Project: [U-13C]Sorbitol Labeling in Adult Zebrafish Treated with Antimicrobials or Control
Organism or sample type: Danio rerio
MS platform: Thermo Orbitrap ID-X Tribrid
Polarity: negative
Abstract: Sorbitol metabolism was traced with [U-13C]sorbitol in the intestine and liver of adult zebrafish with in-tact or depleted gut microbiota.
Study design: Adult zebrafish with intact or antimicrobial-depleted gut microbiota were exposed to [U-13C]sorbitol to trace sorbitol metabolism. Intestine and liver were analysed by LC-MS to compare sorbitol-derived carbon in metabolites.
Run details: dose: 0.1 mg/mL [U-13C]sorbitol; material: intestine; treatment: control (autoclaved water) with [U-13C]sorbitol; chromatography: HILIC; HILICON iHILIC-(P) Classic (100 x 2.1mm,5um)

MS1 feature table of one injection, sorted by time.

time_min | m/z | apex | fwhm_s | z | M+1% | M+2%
5.16 | 256.061 | 4.2e3 | 13 | 1 | 16 | 49
5.16 | 112.052 | 3.3e3 | 17 | - | - | -
5.17 | 283.079 | 5.8e4 | 11 | - | - | -
5.17 | 151.040 | 5.4e3 | 10 | - | - | -
5.18 | 101.025 | 5.1e3 | 11 | - | - | -
5.18 | 159.030 | 4.3e3 | 11 | - | - | -
5.18 | 160.063 | 3.4e3 | 8 | - | - | -
5.19 | 147.046 | 6.6e3 | 4 | - | - | -
5.19 | 99.009 | 4.9e3 | 11 | - | - | -
5.19 | 134.866 | 4.4e3 | 23 | - | - | -
5.19 | 163.025 | 3.9e3 | 15 | - | - | -
5.20 | 280.104 | 4.3e3 | 11 | - | - | -
5.20 | 164.077 | 4.3e3 | 14 | - | - | -
5.20 | 244.132 | 4.1e3 | 6 | 1 | 29 | -
5.20 | 304.151 | 3.8e3 | 11 | - | - | -
5.20 | 345.178 | 3.4e3 | 19 | - | - | -
5.22 | 125.900 | 1.4e4 | 16 | - | - | -
5.23 | 236.006 | 5.3e3 | 9 | - | - | -
5.23 | 141.014 | 3.8e3 | 5 | - | - | -
5.23 | 119.032 | 3.7e3 | 2 | - | - | -
5.24 | 151.043 | 3.5e3 | 11 | 1 | 18 | -
5.25 | 235.057 | 7.4e3 | 7 | 1 | 10 | -
5.25 | 154.051 | 7.0e3 | 8 | - | - | -
5.26 | 217.003 | 2.4e4 | 12 | - | - | -
5.26 | 172.061 | 1.2e4 | 7 | 1 | 9 | -
5.26 | 78.959 | 5.1e3 | 5 | - | - | -
5.26 | 284.015 | 4.5e3 | 7 | - | - | -
5.26 | 243.011 | 3.6e3 | 10 | - | - | -
5.26 | 281.041 | 3.4e3 | 8 | - | - | -
5.27 | 123.902 | 4.6e4 | 27 | - | - | -
5.27 | 187.109 | 6.1e3 | 10 | - | - | -
5.29 | 149.046 | 8.3e4 | 7 | 1 | 3 | -
5.30 | 147.030 | 4.8e3 | 4 | - | - | -
5.31 | 152.002 | 1.3e4 | 7 | - | - | -
5.31 | 222.098 | 4.8e3 | 11 | - | - | -
5.32 | 285.094 | 1.0e4 | 8 | - | - | -
5.32 | 87.009 | 6.4e3 | 11 | - | - | -
5.32 | 217.083 | 3.5e3 | 7 | - | - | -
5.33 | 350.109 | 4.1e3 | 8 | - | - | -
5.34 | 173.093 | 5.5e3 | 16 | - | - | -
5.34 | 74.025 | 5.1e3 | 4 | - | - | -
5.35 | 147.066 | 8.3e3 | 5 | - | - | -
5.35 | 203.105 | 3.5e3 | 11 | - | - | -
5.36 | 116.035 | 2.7e4 | 4 | 1 | 2 | -
5.36 | 118.993 | 4.1e3 | 12 | - | - | -
5.36 | 212.092 | 3.6e3 | 8 | - | - | -
5.36 | 133.050 | 3.5e3 | 7 | - | - | -
5.37 | 189.077 | 1.2e4 | 7 | 1 | 10 | -
5.37 | 130.093 | 5.2e3 | 3 | - | - | -
5.38 | 189.078 | 6.1e3 | 7 | 1 | 18 | -
5.38 | 161.009 | 5.1e3 | 7 | - | - | -
5.39 | 127.077 | 7.8e4 | 5 | 1 | 2 | -
5.40 | 145.014 | 1.8e4 | 5 | 1 | 4 | -
5.40 | 114.937 | 6.7e3 | 5 | - | - | -
5.42 | 129.020 | 3.6e4 | 6 | 1 | 3 | -
5.42 | 99.009 | 4.8e3 | 7 | - | - | -
5.43 | 191.020 | 9.5e4 | 5 | 1 | 2 | 1
5.43 | 96.970 | 3.7e3 | 8 | - | - | -
5.44 | 209.969 | 6.4e3 | 11 | - | - | -
5.44 | 79.957 | 4.8e3 | 7 | - | - | -
5.46 | 145.051 | 1.1e4 | 5 | - | - | -
5.46 | 203.103 | 4.7e3 | 16 | - | - | -
5.46 | 112.052 | 4.2e3 | 6 | - | - | -
5.46 | 99.009 | 3.9e3 | 5 | - | - | -
5.47 | 101.061 | 4.1e3 | 7 | - | - | -
5.47 | 317.018 | 3.5e3 | 8 | - | - | -
5.48 | 302.099 | 7.8e3 | 8 | 1 | 16 | -
5.48 | 124.994 | 6.1e3 | 8 | - | - | -
5.48 | 175.024 | 5.7e3 | 7 | - | - | -
5.48 | 83.025 | 4.8e3 | 4 | - | - | -
5.48 | 75.009 | 4.3e3 | 6 | - | - | -
5.48 | 244.132 | 3.8e3 | 6 | - | - | -
5.49 | 242.079 | 5.1e4 | 7 | - | - | -
5.50 | 144.030 | 1.1e4 | 10 | - | - | -
5.50 | 114.936 | 1.1e4 | 6 | - | - | -
5.50 | 217.004 | 5.1e3 | 7 | - | - | -
5.51 | 126.019 | 4.2e3 | 11 | - | - | -
5.53 | 117.019 | 9.4e3 | 8 | - | - | -
5.53 | 150.889 | 4.0e3 | 17 | - | - | -
5.53 | 99.008 | 3.6e3 | 7 | - | - | -
5.55 | 119.037 | 1.5e4 | 11 | - | - | -
5.55 | 141.020 | 9.1e3 | 30 | - | - | -
5.55 | 328.045 | 4.2e3 | 9 | - | - | -
5.55 | 155.005 | 3.5e3 | 14 | - | - | -
5.56 | 181.036 | 7.9e3 | 10 | 1 | 9 | -
5.57 | 125.900 | 1.8e4 | 17 | - | - | -
5.57 | 143.108 | 5.5e3 | 47 | - | - | -
5.59 | 94.981 | 6.9e4 | 33 | - | - | -
5.59 | 187.098 | 3.8e4 | 5 | 1 | 7 | -
5.60 | 150.042 | 1.1e5 | 8 | 1 | 2 | -
5.62 | 157.123 | 2.8e4 | 100 | - | - | -
5.62 | 112.052 | 1.4e4 | 78 | - | - | -
5.63 | 189.040 | 1.7e4 | 2 | - | - | -
5.63 | 322.114 | 1.3e4 | 7 | 1 | 17 | -
5.63 | 78.959 | 4.1e3 | 26 | - | - | -
5.65 | 73.030 | 5.2e4 | 18 | 1 | 2 | -
5.65 | 120.038 | 2.6e4 | 10 | - | - | -
5.65 | 187.108 | 7.3e3 | 11 | - | - | -
5.65 | 99.009 | 3.5e3 | 2 | - | - | -
5.66 | 121.031 | 5.0e4 | 14 | - | - | -
5.66 | 114.936 | 1.7e4 | 15 | - | - | -
5.66 | 146.025 | 7.5e3 | 97 | - | - | -
5.66 | 138.987 | 3.9e3 | 16 | - | - | -
5.67 | 102.056 | 1.3e4 | 15 | - | - | -
5.68 | 179.056 | 7.9e4 | 10 | 1 | 2 | -
5.68 | 151.061 | 2.7e4 | 11 | - | - | -
5.68 | 120.035 | 5.7e3 | 20 | - | - | -
5.68 | 98.025 | 3.9e3 | 18 | - | - | -
5.68 | 123.027 | 3.4e3 | 29 | - | - | -
5.69 | 189.040 | 6.4e4 | 10 | 1 | 5 | -
5.69 | 146.046 | 3.9e4 | 7 | 1 | 3 | -
5.69 | 119.037 | 1.4e4 | 23 | - | - | -
5.70 | 75.009 | 3.7e4 | 7 | - | - | -
5.70 | 68.996 | 3.0e4 | 45 | - | - | -
5.71 | 244.094 | 4.9e3 | 8 | 1 | 17 | -
5.71 | 105.017 | 4.7e3 | 19 | - | - | -
5.71 | 82.041 | 4.7e3 | 27 | - | - | -
5.71 | 99.008 | 4.1e3 | 5 | - | - | -
5.72 | 96.970 | 1.4e4 | 28 | - | - | -
5.73 | 76.970 | 6.1e3 | 23 | - | - | -
5.73 | 87.003 | 4.6e3 | 30 | - | - | -
5.73 | 159.066 | 3.5e3 | 22 | - | - | -
5.74 | 125.900 | 2.0e4 | 5 | - | - | -
5.74 | 134.865 | 4.3e3 | 23 | - | - | -
5.75 | 169.036 | 9.7e3 | 9 | - | - | -
5.75 | 126.031 | 3.8e3 | 8 | - | - | -
5.76 | 202.119 | 8.6e3 | 12 | 1 | 12 | -
5.76 | 171.041 | 4.1e3 | 7 | - | - | -
5.76 | 76.970 | 3.8e3 | 4 | - | - | -
5.77 | 73.030 | 5.1e4 | 3 | - | - | -
5.77 | 248.973 | 8.0e3 | 123 | - | - | -
5.77 | 169.098 | 4.7e3 | 39 | - | - | -
5.77 | 88.004 | 4.3e3 | 32 | - | - | -
5.77 | 166.054 | 4.0e3 | 32 | - | - | -
5.78 | 162.982 | 2.6e4 | 42 | 1 | 4 | -
5.78 | 120.038 | 2.3e4 | 2 | - | - | -
5.78 | 270.101 | 1.5e4 | 36 | - | - | -
5.78 | 101.061 | 8.4e3 | 37 | - | - | -
5.78 | 99.020 | 7.2e3 | 25 | - | - | -
5.78 | 113.989 | 3.8e3 | 3 | - | - | -
5.78 | 135.030 | 3.8e3 | 19 | - | - | -
5.79 | 125.900 | 1.7e4 | 2 | - | - | -
5.79 | 202.079 | 7.3e3 | 44 | - | - | -
5.79 | 243.009 | 7.2e3 | 45 | - | - | -
5.79 | 371.267 | 4.7e3 | 10 | 1 | 28 | -
5.79 | 106.041 | 4.1e3 | 4 | - | - | -
5.80 | 114.936 | 1.5e4 | 3 | - | - | -
5.80 | 119.036 | 1.4e4 | 5 | - | - | -
5.80 | 173.093 | 8.6e3 | 10 | 1 | 13 | -
5.80 | 259.068 | 7.2e3 | 8 | - | - | -
5.81 | 120.039 | 1.7e4 | 4 | - | - | -
5.81 | 187.072 | 7.0e3 | 7 | - | - | -
5.81 | 136.991 | 3.3e3 | 25 | - | - | -
5.82 | 174.957 | 2.1e4 | 25 | - | - | -
5.82 | 264.145 | 4.5e3 | 8 | - | - | -
5.83 | 182.989 | 1.1e5 | 99 | - | - | -
5.83 | 156.001 | 7.9e3 | 35 | - | - | -
5.83 | 99.009 | 4.3e3 | 10 | - | - | -
5.83 | 101.061 | 4.1e3 | 4 | 1 | 12 | -
5.84 | 83.025 | 1.2e4 | 46 | - | - | -
5.85 | 179.046 | 3.9e3 | 32 | - | - | -
5.86 | 139.051 | 9.1e3 | 6 | - | - | -
5.86 | 180.030 | 7.6e3 | 76 | - | - | -
5.86 | 256.236 | 4.8e3 | 48 | - | - | -
5.87 | 78.919 | 1.0e4 | 3 | - | - | -
5.88 | 162.982 | 2.7e4 | 11 | - | - | -
5.89 | 203.103 | 7.3e3 | 7 | - | - | -
5.89 | 228.993 | 6.5e3 | 20 | - | - | -
5.89 | 136.891 | 4.2e3 | 16 | - | - | -
5.90 | 148.062 | 2.0e4 | 6 | 1 | 7 | -
5.90 | 244.130 | 1.1e4 | 7 | 1 | 12 | -
5.90 | 148.047 | 9.5e3 | 9 | - | - | -
5.90 | 131.035 | 9.5e3 | 17 | - | - | -
5.90 | 116.928 | 7.2e3 | 28 | - | - | -
5.90 | 87.009 | 6.3e3 | 7 | - | - | -
5.90 | 274.140 | 4.0e3 | 9 | 1 | 23 | -
5.90 | 272.943 | 3.9e3 | 11 | - | - | -
5.91 | 147.030 | 1.4e4 | 17 | 1 | 7 | -
5.91 | 283.264 | 1.3e4 | 82 | - | - | -
5.91 | 173.009 | 6.7e3 | 14 | - | - | -
5.91 | 253.130 | 4.7e3 | 4 | - | - | -
5.91 | 101.025 | 3.5e3 | 6 | - | - | -
5.92 | 130.087 | 6.4e4 | 16 | - | - | -
5.92 | 78.919 | 4.3e4 | 14 | - | - | -
5.92 | 134.895 | 2.4e4 | 8 | - | - | -
5.92 | 226.996 | 2.3e4 | 20 | 1 | 7 | -
5.92 | 151.043 | 6.7e3 | 29 | - | - | -
5.92 | 270.945 | 3.9e3 | 11 | - | - | -
5.93 | 80.917 | 4.9e4 | 31 | - | - | -
5.93 | 255.233 | 3.6e4 | 45 | - | - | -
5.93 | 357.251 | 4.2e3 | 4 | - | - | -
5.93 | 244.031 | 3.3e3 | 7 | - | - | -
5.94 | 293.176 | 1.2e4 | 79 | - | - | -
5.96 | 230.046 | 5.4e3 | 10 | - | - | -
5.97 | 75.009 | 4.0e3 | 3 | - | - | -
5.99 | 128.071 | 4.1e3 | 11 | - | - | -
6.00 | 111.020 | 3.5e3 | 5 | - | - | -
6.01 | 114.936 | 1.3e4 | 8 | - | - | -
6.01 | 96.970 | 4.6e3 | 5 | - | - | -
6.03 | 158.061 | 9.0e3 | 14 | - | - | -
6.03 | 119.947 | 5.2e3 | 36 | - | - | -
6.04 | 162.982 | 2.9e4 | 20 | 1 | 2 | -
6.04 | 118.993 | 8.8e3 | 69 | - | - | -
6.04 | 147.030 | 8.1e3 | 19 | - | - | -
6.04 | 101.025 | 3.5e3 | 2 | - | - | -
6.05 | 253.093 | 7.1e4 | 8 | 1 | 6 | -
6.05 | 120.038 | 2.5e4 | 20 | - | - | -
6.05 | 146.082 | 1.8e4 | 10 | 1 | 8 | -
6.05 | 193.072 | 1.7e4 | 10 | - | - | -
6.05 | 156.991 | 1.6e4 | 34 | - | - | -
6.06 | 119.037 | 1.3e4 | 18 | - | - | -
6.07 | 128.072 | 3.4e3 | 4 | - | - | -
6.09 | 196.073 | 1.1e5 | 7 | 1 | 4 | -
6.09 | 259.068 | 4.1e3 | 11 | - | - | -
6.13 | 121.031 | 1.4e4 | 12 | 1 | 5 | -
6.13 | 114.936 | 1.4e4 | 9 | - | - | -
6.14 | 117.020 | 4.2e3 | 10 | - | - | -
6.15 | 226.998 | 5.3e3 | 4 | - | - | -
6.15 | 196.059 | 4.9e3 | 8 | - | - | -
6.17 | 121.031 | 1.1e4 | 7 | 1 | 7 | -
6.18 | 157.036 | 4.1e3 | 8 | - | - | -
6.19 | 114.937 | 1.1e4 | 5 | - | - | -
6.20 | 171.066 | 5.4e3 | 19 | - | - | -
6.21 | 115.060 | 9.5e3 | 6 | 1 | 11 | 10
6.25 | 119.032 | 4.1e3 | 2 | - | - | -
6.25 | 141.014 | 3.8e3 | 3 | - | - | -
6.28 | 128.035 | 1.3e4 | 18 | - | - | -
6.28 | 198.075 | 1.2e4 | 11 | 1 | 9 | -
6.28 | 212.059 | 4.6e3 | 9 | - | - | -
6.28 | 169.851 | 3.4e3 | 16 | - | - | -
6.29 | 88.041 | 4.4e3 | 4 | - | - | -
6.32 | 172.958 | 3.4e3 | 4 | - | - | -
6.34 | 121.031 | 1.1e4 | 6 | - | - | -
6.36 | 178.815 | 4.9e3 | 37 | - | - | -
6.36 | 284.062 | 3.5e3 | 18 | - | - | -
6.38 | 169.849 | 6.3e3 | 35 | - | - | -
6.39 | 189.040 | 1.2e4 | 17 | 1 | 9 | -
6.39 | 167.851 | 4.4e3 | 36 | - | - | -
6.40 | 75.009 | 4.2e3 | 4 | - | - | -
6.41 | 121.031 | 1.2e4 | 4 | - | - | -
6.42 | 221.067 | 9.2e4 | 14 | 1 | 3 | -
6.43 | 147.030 | 5.6e3 | 5 | - | - | -
6.44 | 134.028 | 4.4e3 | 8 | - | - | -
6.45 | 114.936 | 1.7e4 | 3 | - | - | -
6.45 | 144.066 | 4.7e3 | 9 | - | - | -
6.45 | 222.070 | 4.6e3 | 15 | - | - | -
6.45 | 259.068 | 4.5e3 | 10 | - | - | -
6.46 | 125.900 | 2.7e4 | 23 | - | - | -
6.46 | 283.078 | 1.3e4 | 12 | 1 | 10 | -
6.46 | 301.089 | 4.4e3 | 10 | - | - | -
6.46 | 121.039 | 3.9e3 | 30 | - | - | -
6.46 | 238.093 | 3.4e3 | 10 | - | - | -
6.47 | 147.030 | 6.5e3 | 5 | - | - | -
6.48 | 124.040 | 3.6e3 | 54 | - | - | -
6.48 | 117.075 | 3.6e3 | 4 | - | - | -
6.49 | 102.056 | 3.5e3 | 4 | - | - | -
6.50 | 146.046 | 6.7e3 | 18 | - | - | -
6.50 | 174.113 | 5.5e3 | 11 | - | - | -
6.52 | 248.150 | 3.8e4 | 10 | 1 | 9 | -
6.52 | 162.982 | 3.3e4 | 28 | - | - | -
6.52 | 120.038 | 2.5e4 | 20 | - | - | -
6.52 | 139.051 | 3.8e3 | 14 | - | - | -
6.53 | 142.020 | 1.8e4 | 48 | - | - | -
6.54 | 119.036 | 1.7e4 | 8 | - | - | -
6.54 | 121.031 | 9.0e3 | 11 | - | - | -
6.55 | 114.936 | 2.0e4 | 9 | - | - | -
6.55 | 121.029 | 5.8e3 | 46 | - | - | -
6.56 | 68.996 | 3.5e4 | 19 | - | - | -
6.56 | 156.991 | 1.6e4 | 61 | - | - | -
6.56 | 83.025 | 1.2e4 | 22 | - | - | -
6.57 | 75.009 | 8.4e3 | 13 | - | - | -
6.57 | 147.030 | 6.5e3 | 19 | - | - | -
6.59 | 201.025 | 6.8e3 | 46 | - | - | -
6.60 | 125.900 | 2.6e4 | 11 | - | - | -
6.62 | 127.015 | 5.0e3 | 102 | - | - | -
6.62 | 187.072 | 3.7e3 | 7 | - | - | -
6.62 | 127.001 | 3.4e3 | 29 | - | - | -
6.63 | 114.936 | 1.7e4 | 4 | - | - | -
6.65 | 73.030 | 3.1e4 | 16 | - | - | -
6.67 | 111.020 | 5.8e3 | 22 | - | - | -
6.68 | 87.045 | 1.1e5 | 4 | - | - | -
6.68 | 125.900 | 2.8e4 | 4 | - | - | -
6.68 | 116.035 | 3.6e3 | 28 | - | - | -
6.69 | 114.936 | 1.4e4 | 28 | - | - | -
6.69 | 138.023 | 1.0e4 | 2 | - | - | -
6.69 | 147.946 | 5.4e3 | 41 | - | - | -
6.69 | 121.031 | 4.3e3 | 5 | - | - | -
6.70 | 101.025 | 6.2e3 | 6 | 1 | 12 | -
6.70 | 250.011 | 3.5e3 | 7 | - | - | -
6.70 | 244.067 | 3.3e3 | 10 | - | - | -
6.72 | 250.087 | 7.0e3 | 9 | - | - | -
6.72 | 217.048 | 3.6e3 | 10 | - | - | -
6.73 | 223.070 | 4.7e3 | 9 | - | - | -
6.73 | 243.011 | 3.3e3 | 16 | - | - | -
6.75 | 138.023 | 3.5e4 | 4 | - | - | -
6.75 | 125.900 | 2.4e4 | 12 | - | - | -
6.76 | 187.092 | 8.6e4 | 7 | - | - | -
6.76 | 181.072 | 3.2e4 | 7 | 1 | 5 | -
6.76 | 220.119 | 3.0e4 | 10 | 1 | 9 | -
6.76 | 146.082 | 1.6e4 | 9 | - | - | -
6.76 | 223.068 | 7.4e3 | 8 | - | - | -
6.76 | 236.059 | 4.8e3 | 10 | - | - | -
6.79 | 138.023 | 3.6e4 | 4 | - | - | -
6.79 | 105.019 | 3.8e3 | 11 | - | - | -
6.81 | 132.048 | 3.4e3 | 9 | - | - | -
6.83 | 141.020 | 9.0e3 | 46 | - | - | -
6.84 | 221.067 | 8.6e4 | 8 | 1 | 4 | -
6.84 | 193.071 | 4.5e3 | 7 | - | - | -
6.85 | 181.073 | 5.3e3 | 8 | - | - | -
6.85 | 270.103 | 4.5e3 | 5 | - | - | -
6.85 | 87.009 | 3.8e3 | 8 | - | - | -
6.87 | 131.032 | 1.7e4 | 9 | - | - | -
6.87 | 117.020 | 4.0e3 | 4 | - | - | -
6.87 | 253.093 | 4.0e3 | 9 | - | - | -
6.88 | 156.992 | 5.5e3 | 5 | - | - | -
6.91 | 152.997 | 4.0e3 | 3 | - | - | -
6.91 | 216.012 | 6.0e3 | 11 | - | - | -
6.95 | 293.177 | 4.6e3 | 4 | - | - | -
6.99 | 274.070 | 5.4e3 | 9 | - | - | -
7.03 | 87.047 | 5.7e3 | 14 | - | - | -
7.03 | 112.052 | 5.0e3 | 13 | - | - | -
7.03 | 83.025 | 4.3e3 | 6 | - | - | -
7.05 | 94.925 | 6.1e3 | 5 | - | - | -
7.06 | 270.104 | 3.7e3 | 7 | - | - | -
7.10 | 120.038 | 9.5e3 | 9 | - | - | -
7.12 | 87.047 | 4.3e3 | 18 | - | - | -
7.12 | 88.041 | 3.9e3 | 11 | - | - | -
7.13 | 181.070 | 2.0e4 | 8 | - | - | -
7.13 | 180.071 | 4.1e3 | 9 | - | - | -
7.14 | 174.958 | 5.7e3 | 18 | - | - | -
7.15 | 197.809 | 3.7e3 | 7 | - | - | -
7.15 | 215.027 | 3.6e3 | 4 | - | - | -
7.15 | 156.992 | 3.4e3 | 10 | - | - | -
7.16 | 242.052 | 8.6e4 | 16 | 1 | 4 | -
7.16 | 102.056 | 5.1e4 | 8 | 1 | 2 | -
7.16 | 113.025 | 3.4e4 | 10 | - | - | -
7.16 | 350.110 | 4.8e3 | 13 | - | - | -
7.17 | 115.051 | 1.5e4 | 8 | - | - | -
7.17 | 215.027 | 3.6e3 | 11 | - | - | -
7.19 | 239.077 | 2.5e4 | 12 | 1 | 5 | -
7.19 | 228.995 | 6.4e3 | 14 | - | - | -
7.19 | 215.038 | 5.8e3 | 7 | - | - | -
7.19 | 217.036 | 3.9e3 | 5 | - | - | -
7.19 | 131.042 | 3.5e3 | 4 | - | - | -
7.20 | 214.065 | 1.6e4 | 10 | 1 | 10 | -
7.20 | 116.935 | 5.1e3 | 7 | - | - | -
7.21 | 152.996 | 1.6e4 | 8 | - | - | -
7.22 | 283.266 | 5.2e3 | 4 | - | - | -
7.22 | 149.047 | 3.7e3 | 8 | - | - | -
7.22 | 243.011 | 3.7e3 | 3 | - | - | -
7.24 | 113.024 | 1.8e4 | 3 | - | - | -
7.24 | 116.934 | 8.4e3 | 14 | - | - | -
7.24 | 248.975 | 3.7e3 | 32 | - | - | -
7.25 | 114.936 | 2.4e4 | 17 | - | - | -
7.25 | 118.993 | 4.6e3 | 8 | - | - | -
7.25 | 254.017 | 4.1e3 | 7 | 1 | 28 | -
7.26 | 134.865 | 6.7e3 | 7 | - | - | -
7.26 | 159.077 | 4.8e3 | 10 | - | - | -
7.26 | 152.997 | 3.7e3 | 4 | - | - | -
7.27 | 197.809 | 8.7e3 | 7 | - | - | -
7.27 | 94.981 | 5.4e3 | 12 | - | - | -
7.27 | 136.863 | 5.3e3 | 7 | - | - | -
7.29 | 254.015 | 8.0e3 | 37 | - | - | -
7.29 | 214.067 | 6.3e3 | 3 | - | - | -
7.29 | 302.073 | 4.3e3 | 25 | - | - | -
7.29 | 106.041 | 3.4e3 | 7 | - | - | -
7.30 | 121.944 | 5.5e3 | 25 | - | - | -
7.30 | 117.020 | 4.3e3 | 16 | - | - | -
7.31 | 88.041 | 9.6e4 | 4 | - | - | -
7.31 | 189.088 | 4.2e3 | 10 | - | - | -
7.32 | 147.031 | 3.5e3 | 5 | - | - | -
7.32 | 87.009 | 3.5e3 | 8 | - | - | -
7.33 | 88.041 | 9.9e4 | 5 | - | - | -
7.33 | 180.030 | 1.2e4 | 14 | - | - | -
7.34 | 132.868 | 3.7e4 | 15 | - | - | -
7.34 | 131.032 | 3.6e3 | 5 | - | - | -
7.34 | 149.046 | 3.5e3 | 4 | - | - | -
7.35 | 112.052 | 7.3e3 | 11 | - | - | -
7.35 | 136.863 | 6.4e3 | 9 | - | - | -
7.35 | 270.103 | 3.5e3 | 8 | - | - | -
7.36 | 73.030 | 2.3e4 | 10 | - | - | -
7.36 | 152.884 | 3.4e3 | 20 | - | - | -
7.38 | 277.051 | 6.6e3 | 20 | - | - | -
7.38 | 177.040 | 3.9e3 | 21 | - | - | -
7.38 | 215.036 | 3.6e3 | 6 | - | - | -
7.39 | 161.046 | 4.1e3 | 5 | - | - | -
7.39 | 208.985 | 3.9e3 | 24 | - | - | -
7.40 | 119.947 | 2.5e4 | 19 | - | - | -
7.40 | 197.808 | 1.8e4 | 10 | - | - | -
7.40 | 119.037 | 1.2e4 | 15 | - | - | -
7.40 | 199.805 | 7.1e3 | 16 | - | - | -
7.40 | 195.812 | 7.0e3 | 14 | - | - | -
7.40 | 175.072 | 6.3e3 | 11 | - | - | -
7.40 | 112.987 | 5.4e3 | 20 | - | - | -
7.40 | 170.833 | 3.5e3 | 17 | - | - | -
7.41 | 96.970 | 9.3e4 | 3 | - | - | -
7.41 | 134.866 | 1.6e4 | 12 | - | - | -
7.41 | 195.811 | 1.3e4 | 14 | - | - | -
7.41 | 135.895 | 8.3e3 | 16 | - | - | -
7.42 | 226.997 | 1.1e5 | 16 | 1 | 2 | -
